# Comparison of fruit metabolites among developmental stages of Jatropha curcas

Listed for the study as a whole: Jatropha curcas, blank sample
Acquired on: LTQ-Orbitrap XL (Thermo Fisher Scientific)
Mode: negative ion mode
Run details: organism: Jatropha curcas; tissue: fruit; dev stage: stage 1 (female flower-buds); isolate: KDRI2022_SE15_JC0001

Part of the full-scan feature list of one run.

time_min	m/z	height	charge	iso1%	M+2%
5.58	974.533	2.1e5	-	-	-
5.58	892.576	2.0e5	-	-	-
5.58	790.641	2.0e5	-	-	-
5.58	438.068	1.6e5	-	-	-
5.61	278.907	1.2e6	-	-	-
5.61	266.890	9.7e5	-	-	-
5.61	600.737	9.0e5	-	-	-
5.61	368.835	8.9e5	-	-	-
5.61	434.813	8.6e5	-	-	-
5.61	606.702	7.4e5	-	-	-
5.61	652.708	6.9e5	-	-	-
5.61	182.929	6.6e5	-	-	-
5.61	774.625	6.6e5	-	-	-
5.61	402.823	6.4e5	-	-	-
5.61	690.664	5.8e5	-	-	-
5.61	518.773	5.6e5	-	-	-
5.61	522.741	5.4e5	-	-	-
5.61	226.936	5.4e5	-	-	-
5.61	470.770	5.3e5	-	-	-
5.61	310.897	5.0e5	-	-	-
5.61	386.809	4.5e5	-	-	-
5.61	570.745	4.0e5	-	-	-
5.61	248.918	3.8e5	-	-	-
5.61	858.587	3.8e5	-	-	-
5.61	330.879	3.4e5	-	-	-
5.61	302.848	3.3e5	-	-	-
5.61	504.767	3.1e5	-	-	-
5.61	736.670	3.1e5	-	-	-
5.61	860.585	2.6e5	-	-	-
5.61	164.957	2.5e5	-	-	-
5.61	944.546	2.2e5	-	-	-
5.61	622.717	2.2e5	-	-	-
5.63	154.062	2.2e5	-	-	-
5.63	622.697	2.0e5	-	-	-
5.66	286.853	1.2e6	-	-	-
5.66	120.928	9.0e5	-	-	-
5.66	254.863	8.4e5	-	-	-
5.66	422.786	5.1e5	-	-	-
5.66	454.776	3.7e5	-	-	-
5.69	104.035	6.7e5	-	-	-
